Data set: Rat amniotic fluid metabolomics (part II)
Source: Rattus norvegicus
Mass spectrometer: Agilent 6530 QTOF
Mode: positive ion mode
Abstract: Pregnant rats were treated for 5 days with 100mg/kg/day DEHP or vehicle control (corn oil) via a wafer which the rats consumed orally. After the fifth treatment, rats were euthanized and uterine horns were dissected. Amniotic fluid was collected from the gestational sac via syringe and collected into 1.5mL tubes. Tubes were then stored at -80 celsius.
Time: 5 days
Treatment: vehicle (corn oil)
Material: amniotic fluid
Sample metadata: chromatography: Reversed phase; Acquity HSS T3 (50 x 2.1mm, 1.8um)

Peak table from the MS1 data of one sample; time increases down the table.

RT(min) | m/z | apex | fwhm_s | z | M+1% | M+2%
19.89 | 626.301 | 2.0e3 | 6 | 1 | 48 | -
19.90 | 597.331 | 1.0e4 | 5 | 1 | 46 | -
19.90 | 463.343 | 7.6e3 | 5 | 1 | 36 | 10
19.90 | 622.303 | 4.7e3 | 5 | - | - | -
19.90 | 519.308 | 3.9e3 | 6 | 1 | 33 | -
19.90 | 526.410 | 3.9e3 | 4 | 1 | 36 | -
19.90 | 565.804 | 3.4e3 | 5 | - | - | -
19.90 | 301.683 | 3.0e3 | 5 | - | - | -
19.90 | 512.394 | 2.9e3 | 3 | 1 | 38 | -
19.90 | 521.983 | 2.3e3 | 4 | - | - | -
19.90 | 379.246 | 2.2e3 | 5 | 1 | 38 | -
19.90 | 805.474 | 2.1e3 | 3 | 2 | 82 | -
19.90 | 321.231 | 2.1e3 | 4 | - | - | -
19.90 | 571.318 | 2.1e3 | 5 | - | - | -
19.90 | 569.299 | 2.3e3 | 6 | - | - | -
19.91 | 596.304 | 2.2e3 | 6 | - | - | -
19.94 | 299.157 | 3.2e3 | 4 | - | - | -
19.98 | 332.332 | 3.1e3 | 6 | 1 | 31 | -
20.01 | 328.143 | 3.9e3 | 5 | 2 | 44 | -
20.01 | 655.278 | 2.2e3 | 5 | 1 | 48 | -
20.01 | 139.974 | 1.9e3 | 6 | - | - | -
20.03 | 392.235 | 2.1e3 | 5 | - | - | -
20.05 | 128.987 | 8.3e3 | 522 | - | - | -
20.07 | 228.589 | 9.6e3 | 4 | 2 | 27 | -
20.07 | 208.077 | 3.5e3 | 5 | 2 | 23 | -
20.08 | 142.034 | 2.6e3 | 6 | - | - | -
20.08 | 415.149 | 2.1e3 | 6 | - | - | -
20.09 | 365.139 | 4.5e3 | 5 | 1 | 26 | -
20.09 | 271.167 | 3.1e3 | 5 | - | - | -
20.09 | 185.099 | 2.4e3 | 6 | - | - | -
20.10 | 171.573 | 2.5e3 | 5 | - | - | -
20.10 | 263.167 | 7.2e3 | 4 | 1 | 17 | -
20.10 | 285.147 | 5.1e3 | 6 | 1 | 19 | -
20.10 | 301.142 | 3.0e3 | 3 | - | - | -
20.11 | 277.184 | 2.1e3 | 5 | - | - | -
20.12 | 142.972 | 4.7e3 | 18 | - | - | -
20.13 | 139.972 | 2.0e3 | 16 | - | - | -
20.14 | 381.257 | 2.5e3 | 3 | - | - | -
20.16 | 310.237 | 2.5e3 | 4 | - | - | -
20.16 | 156.991 | 2.3e3 | 20 | - | - | -
20.22 | 143.031 | 5.3e3 | 29 | - | - | -
20.22 | 122.054 | 2.2e3 | 3 | - | - | -
20.23 | 140.068 | 2.5e3 | 31 | - | - | -
20.24 | 156.987 | 2.5e3 | 4 | - | - | -
20.28 | 319.223 | 2.6e3 | 23 | - | - | -
20.29 | 267.198 | 1.9e3 | 4 | - | - | -
20.30 | 267.195 | 2.2e3 | 4 | - | - | -
20.30 | 266.208 | 2.8e3 | 5 | - | - | -
20.31 | 139.972 | 2.0e3 | 16 | - | - | -
20.33 | 142.974 | 4.2e3 | 20 | - | - | -
20.33 | 255.196 | 4.1e3 | 5 | - | - | -
20.34 | 129.027 | 4.0e3 | 170 | - | - | -
20.34 | 142.027 | 2.7e3 | 4 | - | - | -
20.35 | 325.182 | 2.3e3 | 5 | - | - | -
20.35 | 303.179 | 6.6e3 | 5 | 1 | 17 | -
20.37 | 332.331 | 4.2e3 | 6 | - | - | -
20.40 | 222.183 | 5.2e3 | 5 | - | - | -
20.41 | 173.969 | 1.9e3 | 11 | - | - | -
20.43 | 142.033 | 2.5e3 | 9 | - | - | -
20.45 | 235.169 | 1.9e3 | 4 | - | - | -
20.45 | 140.962 | 3.0e3 | 29 | - | - | -
20.47 | 398.327 | 2.0e3 | 6 | - | - | -
20.48 | 173.973 | 1.9e3 | 3 | - | - | -
20.49 | 281.181 | 2.6e3 | 4 | - | - | -
20.50 | 163.076 | 2.2e3 | 10 | - | - | -
20.55 | 282.278 | 4.1e3 | 5 | - | - | -
20.55 | 322.270 | 3.4e3 | 5 | - | - | -
20.60 | 289.155 | 1.0e4 | 4 | 1 | 15 | -
20.60 | 267.178 | 2.7e3 | 3 | - | - | -
20.60 | 139.972 | 2.0e3 | 3 | - | - | -
20.61 | 142.977 | 4.1e3 | 4 | - | - | -
20.64 | 194.117 | 3.3e3 | 30 | - | - | -
20.65 | 142.975 | 3.9e3 | 10 | - | - | -
20.66 | 561.396 | 2.0e3 | 2 | - | - | -
20.67 | 143.032 | 4.7e3 | 16 | - | - | -
20.67 | 122.055 | 2.1e3 | 4 | - | - | -
20.67 | 605.421 | 2.0e3 | 2 | - | - | -
20.68 | 363.113 | 3.1e3 | 4 | 1 | 28 | -
20.68 | 579.291 | 2.5e3 | 4 | 1 | 41 | -
20.68 | 173.971 | 2.0e3 | 47 | - | - | -
20.69 | 302.070 | 2.1e3 | 4 | - | - | -
20.70 | 200.083 | 3.3e3 | 5 | - | - | -
20.70 | 269.208 | 3.0e3 | 12 | - | - | -
20.70 | 281.185 | 2.4e3 | 3 | - | - | -
20.71 | 567.307 | 2.0e3 | 5 | - | - | -
20.73 | 110.009 | 7.8e3 | 788 | - | - | -
20.73 | 57.071 | 4.9e3 | 7 | - | - | -
20.73 | 312.231 | 4.8e3 | 4 | - | - | -
20.73 | 555.320 | 2.9e3 | 4 | - | - | -
20.74 | 351.123 | 8.7e3 | 4 | 1 | 15 | -
20.74 | 211.110 | 5.9e3 | 4 | - | - | -
20.74 | 194.106 | 3.7e3 | 3 | - | - | -
20.74 | 290.083 | 3.0e3 | 4 | - | - | -
20.74 | 138.030 | 2.0e3 | 8 | - | - | -
20.74 | 340.260 | 1.9e3 | 5 | - | - | -
20.75 | 601.292 | 3.1e3 | 4 | 1 | 41 | -
20.75 | 151.036 | 2.8e3 | 138 | - | - | -
20.75 | 185.994 | 2.0e3 | 13 | - | - | -
20.75 | 155.042 | 1.9e3 | 4 | - | - | -
20.75 | 140.994 | 6.8e3 | 97 | - | - | -
20.76 | 313.145 | 9.2e3 | 4 | 1 | 20 | -
20.76 | 91.055 | 4.3e3 | 4 | 1 | 10 | -
20.79 | 200.025 | 2.3e3 | 53 | - | - | -
20.81 | 142.974 | 4.2e3 | 6 | - | - | -
20.81 | 269.210 | 4.1e3 | 11 | - | - | -
20.84 | 149.023 | 1.1e4 | 5 | - | - | -
20.84 | 363.113 | 6.0e3 | 4 | 1 | 21 | -
20.84 | 330.337 | 4.8e3 | 4 | 1 | 28 | -
20.84 | 317.117 | 2.6e3 | 4 | - | - | -
20.85 | 579.293 | 9.0e3 | 3 | 1 | 40 | -
20.85 | 179.571 | 7.9e3 | 4 | 2 | 28 | -
20.85 | 200.083 | 4.9e3 | 4 | 2 | 20 | -
20.85 | 129.027 | 3.8e3 | 36 | - | - | -
20.85 | 140.962 | 3.1e3 | 7 | - | - | -
20.85 | 324.222 | 2.9e3 | 3 | - | - | -
20.86 | 302.072 | 2.9e3 | 9 | - | - | -
20.88 | 139.973 | 1.9e3 | 11 | - | - | -
20.89 | 194.118 | 3.0e3 | 59 | - | - | -
20.92 | 142.032 | 2.6e3 | 5 | - | - | -
20.93 | 143.029 | 2.5e3 | 3 | - | - | -
20.95 | 683.323 | 2.4e3 | 5 | 1 | 43 | -
20.96 | 324.259 | 2.5e3 | 4 | - | - | -
20.97 | 311.220 | 2.3e3 | 5 | - | - | -
20.97 | 235.167 | 2.2e3 | 6 | - | - | -
20.98 | 302.306 | 9.2e3 | 4 | 1 | 22 | -
20.99 | 140.962 | 3.3e3 | 9 | - | - | -
21.00 | 142.978 | 3.9e3 | 13 | - | - | -
21.01 | 378.241 | 2.0e3 | 15 | 1 | 41 | -
21.01 | 326.378 | 2.5e3 | 4 | 1 | 37 | -
21.02 | 142.029 | 2.7e3 | 7 | - | - | -
21.03 | 295.175 | 7.8e3 | 3 | - | - | -
21.03 | 273.184 | 2.1e3 | 6 | - | - | -
21.05 | 424.343 | 2.1e3 | 5 | 1 | 32 | -
21.06 | 346.331 | 3.1e3 | 4 | 1 | 24 | -
21.06 | 188.977 | 1.9e3 | 16 | - | - | -
21.06 | 343.333 | 2.5e3 | 6 | 1 | 29 | -
21.09 | 266.144 | 2.9e3 | 5 | - | - | -
21.10 | 448.343 | 2.6e3 | 4 | - | - | -
21.10 | 142.033 | 2.4e3 | 6 | - | - | -
21.11 | 389.194 | 6.3e3 | 5 | 1 | 20 | -
21.11 | 505.273 | 2.8e3 | 4 | 1 | 31 | -
21.12 | 206.166 | 2.2e3 | 4 | - | - | -
21.12 | 312.361 | 2.0e3 | 4 | - | - | -
21.13 | 127.985 | 5.9e3 | 174 | - | - | -
21.13 | 253.214 | 3.8e3 | 6 | 1 | 16 | -
21.15 | 291.193 | 3.2e3 | 8 | - | - | -
21.15 | 175.603 | 1.9e3 | 8 | - | - | -
21.18 | 168.016 | 2.7e3 | 435 | - | - | -
21.18 | 323.248 | 2.1e3 | 14 | - | - | -
21.19 | 339.249 | 4.2e3 | 7 | - | - | -
21.19 | 140.069 | 2.1e3 | 48 | - | - | -
21.20 | 269.210 | 6.4e3 | 5 | - | - | -
21.20 | 355.235 | 3.4e3 | 6 | - | - | -
21.20 | 286.309 | 2.0e3 | 7 | 1 | 26 | -
21.21 | 402.359 | 6.4e3 | 4 | 1 | 32 | -
21.21 | 142.979 | 4.1e3 | 10 | - | - | -
21.21 | 241.216 | 3.2e3 | 4 | - | - | -
21.21 | 297.210 | 2.6e3 | 4 | - | - | -
21.21 | 286.312 | 2.2e3 | 4 | 1 | 24 | -
21.21 | 265.185 | 1.9e3 | 7 | - | - | -
21.25 | 371.326 | 6.4e3 | 5 | - | - | -
21.25 | 393.308 | 6.4e3 | 4 | 1 | 29 | -
21.25 | 353.241 | 2.7e3 | 7 | - | - | -
21.26 | 355.243 | 2.3e3 | 3 | - | - | -
21.26 | 309.228 | 2.8e3 | 8 | - | - | -
21.27 | 142.032 | 2.9e3 | 11 | - | - | -
21.28 | 86.960 | 1.9e3 | 46 | - | - | -
21.28 | 523.407 | 1.9e3 | 5 | - | - | -
21.31 | 117.959 | 1.9e3 | 4 | - | - | -
21.32 | 468.310 | 1.2e4 | 4 | 1 | 27 | 7
21.32 | 253.632 | 1.0e4 | 4 | 2 | 26 | -
21.32 | 400.341 | 6.1e3 | 4 | 1 | 25 | -
21.32 | 490.290 | 4.8e3 | 4 | 1 | 27 | -
21.32 | 185.111 | 2.2e3 | 16 | - | - | -
21.33 | 338.257 | 2.1e3 | 5 | - | - | -
21.34 | 143.031 | 4.3e3 | 31 | - | - | -
21.36 | 255.232 | 5.8e3 | 4 | 1 | 19 | -
21.37 | 247.228 | 6.4e3 | 4 | 1 | 19 | -
21.37 | 249.183 | 2.8e3 | 9 | 1 | 28 | -
21.37 | 143.090 | 2.5e3 | 3 | - | - | -
21.37 | 313.232 | 2.4e3 | 4 | - | - | -
21.37 | 176.612 | 2.2e3 | 4 | - | - | -
21.38 | 369.248 | 3.0e3 | 6 | - | - | -
21.38 | 331.184 | 2.4e3 | 4 | - | - | -
21.38 | 389.198 | 2.1e3 | 5 | 1 | 38 | -
21.38 | 265.630 | 1.9e3 | 9 | - | - | -
21.39 | 156.988 | 2.8e3 | 100 | - | - | -
21.40 | 263.199 | 2.9e3 | 4 | - | - | -
21.40 | 92.474 | 2.4e3 | 54 | - | - | -
21.41 | 188.977 | 2.2e3 | 21 | - | - | -
21.41 | 233.190 | 2.2e3 | 5 | - | - | -
21.41 | 382.441 | 2.9e3 | 4 | 1 | 41 | -
21.41 | 129.029 | 2.3e3 | 3 | - | - | -
21.42 | 115.958 | 5.4e3 | 130 | - | - | -
21.42 | 157.574 | 2.8e3 | 5 | - | - | -
21.42 | 373.239 | 2.1e3 | 3 | - | - | -
21.43 | 399.250 | 2.6e3 | 5 | - | - | -
21.43 | 355.243 | 2.5e3 | 6 | 1 | 29 | -
21.43 | 360.361 | 2.5e3 | 5 | - | - | -
21.43 | 289.178 | 2.0e3 | 6 | - | - | -
